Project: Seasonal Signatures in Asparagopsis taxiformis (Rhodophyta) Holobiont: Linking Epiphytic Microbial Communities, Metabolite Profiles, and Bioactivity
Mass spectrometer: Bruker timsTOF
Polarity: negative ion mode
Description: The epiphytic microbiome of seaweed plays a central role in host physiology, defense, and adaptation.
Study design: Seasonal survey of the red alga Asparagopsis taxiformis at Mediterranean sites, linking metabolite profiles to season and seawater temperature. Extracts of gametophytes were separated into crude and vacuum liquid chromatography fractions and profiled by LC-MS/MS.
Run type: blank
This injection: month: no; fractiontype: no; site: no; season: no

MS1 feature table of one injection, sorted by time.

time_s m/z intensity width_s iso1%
850 690.7578 1.2e3 17 -
851 840.6998 1.4e3 24 -
853 164.9782 1.2e3 12 -
854 410.8259 1.4e3 31 -
859 528.8039 1.4e3 42 -
860 255.2335 1.3e3 10 -
866 356.8865 1.4e3 30 -
867 330.8784 1.5e3 22 -
870 573.7992 1.2e3 10 -
872 476.8378 1.3e3 25 -
873 304.9025 1.3e3 7 -
876 346.8494 1.4e3 10 -
879 479.8229 1.5e3 9 -
881 558.7790 1.3e3 6 -
884 158.9443 1.2e3 10 -
893 246.9306 1.3e3 9 -
